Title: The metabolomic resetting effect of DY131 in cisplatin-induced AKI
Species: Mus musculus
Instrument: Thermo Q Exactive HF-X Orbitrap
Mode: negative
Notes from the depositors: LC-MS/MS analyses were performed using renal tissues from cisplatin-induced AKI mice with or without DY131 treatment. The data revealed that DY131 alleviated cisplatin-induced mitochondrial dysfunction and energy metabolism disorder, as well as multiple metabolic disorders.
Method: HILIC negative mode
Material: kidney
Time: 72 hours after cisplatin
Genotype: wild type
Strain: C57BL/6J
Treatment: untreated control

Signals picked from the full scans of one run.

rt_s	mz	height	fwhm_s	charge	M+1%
345	183.973	1.5e4	7	-	-
345	191.019	1.4e4	12	-	-
345	229.082	1.1e4	9	-	-
346	236.860	2.0e4	9	-	-
346	306.171	1.5e4	13	-	-
346	248.973	1.2e4	14	-	-
347	102.055	1.3e5	7	-	-
347	211.081	5.5e4	5	-	-
347	256.235	5.0e4	28	-	-
347	199.169	1.7e4	24	-	-
348	173.081	2.3e4	13	-	-
348	105.959	1.1e4	10	-	-
349	133.013	6.2e4	27	-	-
349	235.981	1.8e4	8	-	-
350	168.962	3.4e4	4	-	-
350	145.049	3.4e4	10	-	-
350	153.029	1.8e4	17	-	-
351	179.055	6.6e4	15	-	-
351	418.067	1.4e4	5	-	-
351	240.035	9.6e3	9	-	-
352	255.109	2.0e4	4	-	-
352	93.033	1.7e4	23	-	-
352	190.036	1.6e4	16	-	-
352	234.975	1.2e4	14	-	-
353	419.064	4.4e4	7	-	-
353	206.154	3.7e4	29	-	-
353	182.031	2.6e4	23	-	-
353	242.051	1.1e4	13	-	-
354	156.023	5.9e4	4	-	-
354	140.028	5.4e4	4	-	-
354	165.018	3.3e4	6	-	-
354	213.016	3.3e4	7	-	-
354	241.011	2.4e4	4	-	-
355	139.025	2.0e4	15	-	-
355	237.061	1.7e4	11	-	-
356	149.044	6.8e4	4	-	-
356	272.161	5.9e4	10	-	-
356	280.236	2.2e4	14	-	-
356	250.144	2.0e4	22	-	-
356	132.867	1.6e4	14	-	-
356	428.071	9.4e3	5	-	-
356	328.185	7.3e3	7	-	-
357	205.082	2.1e5	4	-	-
357	203.022	3.0e4	28	-	-
357	220.007	1.5e4	12	-	-
358	191.055	6.2e4	6	-	-
358	207.050	2.8e4	7	-	-
358	299.100	2.6e4	4	-	-
358	341.146	1.2e4	4	-	-
359	185.081	3.1e4	10	-	-
360	163.024	2.3e5	10	-	-
360	145.061	1.0e5	7	-	-
360	78.958	1.9e4	11	-	-
360	71.013	9.7e3	16	-	-
360	360.931	9.0e3	10	-	-
361	199.035	7.5e4	5	-	-
361	240.098	3.6e4	6	-	-
361	225.149	1.4e4	5	-	-
361	264.040	1.2e4	7	-	-
362	253.217	2.0e4	22	-	-
363	260.088	7.7e4	4	-	-
363	79.956	1.8e4	27	-	-
363	175.071	2.0e5	3	-	-
363	157.122	5.7e4	14	-	-
363	255.109	5.3e4	7	-	-
363	158.045	3.9e4	7	-	-
363	280.060	3.8e4	8	-	-
363	156.029	3.5e4	6	-	-
363	183.062	2.5e4	11	-	-
363	299.136	2.0e4	5	-	-
363	250.038	1.3e4	6	-	-
364	294.029	2.1e5	7	1	12
364	139.984	2.1e5	4	-	-
364	192.989	1.4e5	4	-	-
364	187.097	8.1e4	9	-	-
364	179.055	6.6e4	6	-	-
364	190.014	5.7e4	4	-	-
364	166.050	5.3e4	29	-	-
364	122.975	2.8e4	10	-	-
364	315.081	2.3e4	8	-	-
364	234.025	2.1e4	10	-	-
364	207.062	1.6e4	7	-	-
364	374.093	1.5e4	6	-	-
364	211.082	1.2e4	8	-	-
365	309.170	4.2e4	28	-	-
365	209.045	2.1e4	24	-	-
366	537.664	7.6e4	4	-	-
366	197.042	2.7e4	12	-	-
366	311.169	2.2e4	25	-	-
367	514.672	1.8e5	4	-	-
367	525.663	1.1e5	5	-	-
367	124.039	8.1e4	10	-	-
367	125.899	6.2e4	19	-	-
367	96.968	5.4e4	26	-	-
367	327.181	4.3e4	22	-	-
367	165.018	4.2e4	7	-	-
367	82.953	3.1e4	10	-	-
369	150.041	1.2e5	9	-	-
371	124.000	1.8e5	4	-	-
371	614.984	1.2e5	5	-	-
372	591.023	1.6e5	4	-	-
373	115.039	1.1e5	49	-	-
374	172.957	2.1e5	3	-	-
375	191.066	2.0e5	3	-	-
375	166.050	5.7e4	6	-	-
375	74.024	2.2e5	4	-	-
375	130.086	2.1e5	209	-	-
375	201.024	1.5e5	100	-	-
375	96.008	3.8e4	31	-	-
375	177.039	3.7e4	6	-	-
375	92.024	2.9e4	15	-	-
375	160.910	2.1e4	13	-	-
376	203.028	2.0e5	12	-	-
376	123.901	1.2e5	63	-	-
376	297.243	2.8e4	14	-	-
378	243.098	4.7e4	5	-	-
378	340.067	2.1e4	4	-	-
378	514.671	1.8e4	5	-	-
378	368.976	1.7e4	9	-	-
378	183.004	1.4e4	13	-	-
380	202.083	1.1e5	4	-	-
380	174.991	5.8e4	33	-	-
380	225.099	4.2e4	4	-	-
380	286.060	3.1e4	4	-	-
380	216.098	3.0e4	9	-	-
381	173.092	1.3e5	7	-	-
381	232.093	9.0e4	6	-	-
381	227.067	5.8e4	6	-	-
381	241.094	2.4e4	7	-	-
382	159.029	7.1e4	6	-	-
383	71.013	4.6e4	7	-	-
383	259.129	4.3e4	4	-	-
383	127.896	2.2e4	14	-	-
384	150.041	8.0e4	9	-	-
384	163.024	6.5e4	5	-	-
384	309.170	5.7e4	51	-	-
384	125.899	5.5e4	34	-	-
384	193.035	5.3e4	8	-	-
384	145.049	4.0e4	12	-	-
384	196.994	3.9e4	13	-	-
384	146.023	3.7e4	10	-	-
384	122.975	2.6e4	9	-	-
384	209.045	2.4e4	19	-	-
384	325.184	2.3e4	13	-	-
384	182.031	2.3e4	16	-	-
384	194.905	2.2e4	10	-	-
384	207.062	1.6e4	5	-	-
384	106.040	1.6e4	14	-	-
384	232.924	1.2e4	6	-	-
384	211.108	1.2e4	6	-	-
385	82.953	3.4e4	12	-	-
385	191.019	2.8e4	25	-	-
385	208.934	1.7e4	5	-	-
385	306.171	1.6e4	12	-	-
385	190.036	1.2e4	8	-	-
386	179.055	2.3e5	4	-	-
386	239.077	2.1e5	4	-	-
386	242.051	7.8e4	3	-	-
386	215.032	6.0e4	3	-	-
386	102.018	3.8e4	8	-	-
386	235.953	3.6e4	17	-	-
386	213.051	3.5e4	5	-	-
386	86.024	3.4e4	26	-	-
386	225.168	2.9e4	6	-	-
386	154.036	2.7e4	16	-	-
387	341.108	1.4e5	4	-	-
387	125.023	2.0e4	8	-	-
387	153.029	1.7e4	5	-	-
387	398.124	1.7e4	17	-	-
387	313.103	1.6e4	9	-	-
387	139.014	1.4e4	17	-	-
387	244.093	1.4e4	5	-	-
387	316.078	9.0e3	7	-	-
388	337.078	3.9e4	4	-	-
388	202.035	3.0e4	4	-	-
388	218.077	2.2e5	7	-	-
388	297.004	2.4e4	8	-	-
388	169.992	2.2e4	6	-	-
388	280.236	1.9e4	5	-	-
389	360.035	3.1e4	5	-	-
389	189.978	2.8e4	6	-	-
389	315.081	2.8e4	25	-	-
389	271.982	1.9e4	6	-	-
389	132.029	1.3e4	7	-	-
389	199.035	1.1e4	5	-	-
389	232.979	1.1e4	5	-	-
390	164.038	2.0e5	6	-	-
390	115.039	1.1e5	10	-	-
390	277.086	3.3e4	4	-	-
390	282.252	2.7e4	9	-	-
390	445.131	2.7e4	5	-	-
390	278.000	2.2e4	9	-	-
390	79.956	2.1e4	26	-	-
390	80.964	9.3e3	6	-	-
392	254.014	1.9e4	13	-	-
392	244.130	1.6e4	4	-	-
393	102.055	2.2e5	3	-	-
393	186.112	1.4e4	8	-	-
394	189.087	1.2e5	7	-	-
394	308.098	8.9e4	5	-	-
394	179.037	8.0e4	19	-	-
394	159.065	3.5e4	22	-	-
394	297.243	3.3e4	12	-	-
394	218.006	2.8e4	7	-	-
394	253.092	1.9e4	10	-	-
395	167.043	9.9e4	5	-	-
395	125.034	5.3e4	11	-	-
395	249.046	3.2e4	7	-	-
395	319.026	2.5e4	5	-	-
395	208.057	2.2e4	4	-	-
396	227.064	1.4e5	6	-	-
396	172.018	3.7e4	4	-	-
396	329.086	2.4e4	5	-	-
396	395.116	1.9e4	5	-	-
396	199.169	1.5e4	18	-	-
397	211.083	4.3e4	5	-	-
397	144.581	3.0e4	4	-	-
397	233.154	2.3e4	11	-	-
397	212.092	2.1e4	22	-	-
398	171.102	9.0e4	29	-	-
398	272.086	7.7e4	4	-	-
398	302.135	4.7e4	7	-	-
398	327.181	4.2e4	24	-	-
398	294.029	1.8e4	20	-	-
398	93.033	1.6e4	7	-	-
399	355.067	4.6e4	4	-	-
399	198.087	3.0e4	6	-	-
400	113.034	1.7e5	6	-	-
400	203.103	1.4e5	5	-	-
400	216.023	9.0e4	5	-	-
400	299.097	7.2e4	5	-	-
400	258.071	3.2e4	6	-	-
400	311.169	2.5e4	29	-	-
400	269.212	2.1e4	7	-	-
401	339.096	1.4e5	6	-	-
401	213.049	2.8e4	6	-	-
401	254.015	1.5e4	6	-	-
401	445.131	1.3e4	5	-	-
403	287.125	1.4e5	4	-	-
403	207.014	7.3e4	6	-	-
403	100.003	2.9e4	7	-	-
404	188.103	2.3e5	5	-	-
404	115.039	2.2e5	9	-	-
404	182.021	1.4e5	8	-	-
404	369.098	1.1e5	10	-	-
405	383.114	2.1e5	8	-	-
405	168.980	1.7e5	5	-	-
405	116.070	1.6e5	223	-	-
405	178.050	7.5e4	45	-	-
405	221.066	5.3e4	11	-	-
406	228.064	1.9e5	5	-	-
406	197.021	1.7e5	5	-	-
406	257.042	1.7e5	5	-	-
406	210.053	1.6e5	5	-	-
406	256.095	1.5e5	5	-	-
406	361.137	9.0e4	4	-	-
406	253.009	8.1e4	7	-	-
406	292.071	7.7e4	4	-	-
406	398.120	7.4e4	5	-	-
406	542.068	7.1e4	4	-	-
406	143.070	6.8e4	26	-	-
407	374.121	2.2e5	4	-	-
407	73.028	1.9e5	6	-	-
407	129.055	8.0e4	9	-	-
407	295.227	2.7e4	16	-	-
408	256.235	6.1e4	35	-	-
408	126.030	5.2e4	34	-	-
409	114.935	1.5e5	20	-	-
410	135.970	2.2e5	3	-	-
410	181.985	2.0e5	5	-	-
410	200.032	1.0e5	12	-	-
410	157.122	8.1e4	34	-	-
410	144.065	7.9e4	11	-	-
410	163.024	5.7e4	6	-	-
410	176.034	4.5e4	43	-	-
411	159.029	1.5e5	5	-	-
411	114.018	1.5e5	19	-	-
411	171.102	1.4e5	8	-	-
411	85.028	1.3e5	12	-	-
411	177.039	1.2e5	9	-	-
411	166.050	7.5e4	120	-	-
411	173.008	4.3e4	5	-	-
411	158.045	3.6e4	7	-	-
412	110.024	8.1e4	97	-	-
412	327.180	7.3e4	8	-	-
413	142.050	9.3e4	32	-	-
414	78.958	2.1e5	12	-	-
414	216.052	1.6e5	4	-	-
414	140.011	1.6e5	4	-	-
414	230.066	5.7e4	7	-	-
415	211.996	2.1e5	4	-	-
415	288.120	7.1e4	4	-	-
415	105.018	3.6e4	4	-	-
416	324.094	2.0e5	5	-	-
416	96.008	3.4e4	6	-	-
417	227.114	1.8e5	6	-	-
417	116.034	1.2e5	6	-	-
418	156.029	1.3e5	4	-	-
418	293.099	6.1e4	4	-	-
418	187.097	4.4e4	15	-	-
418	375.019	4.1e4	6	-	-
419	337.062	1.7e5	6	-	-
419	615.067	1.2e5	3	-	-
419	806.134	1.0e5	3	-	-
419	256.236	6.6e4	58	-	-
419	244.014	6.0e4	5	-	-
419	186.040	3.9e4	11	-	-
419	185.081	3.0e4	25	-	-
420	391.571	1.1e5	4	-	-
420	228.048	6.4e4	6	-	-
420	168.980	3.3e4	8	-	-
421	258.109	5.7e4	5	-	-
421	245.971	4.1e4	6	-	-
421	122.975	3.7e4	66	-	-
421	488.162	3.3e4	4	-	-
421	158.081	3.1e4	21	-	-
421	318.130	3.0e4	4	-	-
421	305.136	2.5e4	7	-	-
422	483.042	1.1e5	3	-	-
422	131.034	9.2e4	110	-	-
423	112.998	7.2e4	19	-	-
424	341.146	7.5e4	7	-	-
424	85.003	6.7e4	37	-	-
425	177.039	1.5e5	6	-	-
426	314.965	8.8e4	7	-	-
426	570.076	7.6e4	4	-	-
426	229.011	6.0e4	4	-	-
426	301.065	3.5e4	5	-	-
426	327.001	2.8e4	6	-	-
426	287.049	2.1e5	5	-	-
426	236.987	1.9e5	9	-	-
426	114.018	1.3e5	10	-	-
426	309.031	3.7e4	4	-	-
426	303.023	2.5e4	5	-	-
427	235.991	4.7e4	8	-	-
428	163.024	7.6e4	9	-	-
428	619.069	3.6e4	5	-	-
428	336.024	2.0e4	6	-	-
428	186.112	1.8e4	16	-	-
429	203.030	2.3e5	5	-	-
429	196.985	1.4e5	5	-	-
429	226.048	1.3e5	4	-	-
429	300.085	1.0e5	4	-	-
429	233.077	6.0e4	4	-	-
429	359.193	5.7e4	4	-	-
429	214.996	4.5e4	5	-	-
429	455.097	4.1e4	7	-	-
430	135.029	4.6e4	9	-	-
431	229.046	8.9e4	4	-	-
431	616.070	7.5e4	5	-	-
431	206.154	3.4e4	33	-	-
431	247.970	2.7e4	13	-	-
431	295.227	1.7e4	21	-	-
431	188.055	1.5e4	7	-	-
432	96.968	1.7e5	32	-	-
432	351.056	1.4e5	4	-	-
432	490.014	6.9e4	4	-	-
432	211.996	2.5e4	6	-	-
432	172.097	1.9e4	17	-	-
432	241.217	1.6e4	7	-	-
433	299.136	6.6e4	7	-	-
433	284.267	2.0e4	12	-	-
433	264.108	1.6e4	6	-	-
433	167.118	1.4e4	8	-	-
434	189.051	8.0e4	4	-	-
434	259.130	3.9e4	4	-	-
435	418.041	9.3e4	8	2	30
435	268.086	2.6e4	4	-	-
435	293.176	2.1e4	16	-	-
435	164.071	2.0e4	15	-	-
435	169.061	1.2e4	6	-	-
436	543.064	1.1e5	4	-	-
436	243.027	6.7e4	4	-	-
436	82.953	4.9e4	28	-	-
436	350.015	4.0e4	5	-	-
436	168.077	2.2e4	6	-	-
436	170.081	1.2e4	4	-	-
437	542.081	1.9e5	4	-	-
437	172.957	6.5e4	30	-	-
437	307.071	4.5e4	4	-	-
437	316.994	2.1e4	4	-	-
437	183.004	1.2e4	8	-	-
438	112.936	1.8e5	5	-	-
438	154.061	1.4e5	24	-	-
438	233.077	8.7e4	4	-	-
438	296.037	2.5e4	4	-	-
438	196.993	2.3e4	4	-	-
439	257.006	1.3e5	6	-	-
439	231.941	4.8e4	5	-	-
439	247.093	3.0e4	5	-	-
439	158.909	2.9e4	30	-	-
439	303.232	1.5e4	13	-	-
440	274.104	5.8e4	5	-	-
440	239.077	5.3e4	13	-	-
440	329.011	2.6e4	4	-	-
441	307.114	2.3e5	5	1	12
441	225.099	1.6e5	4	-	-
441	304.114	8.4e4	4	-	-
441	158.008	7.4e4	5	-	-
441	321.130	7.3e4	8	1	12
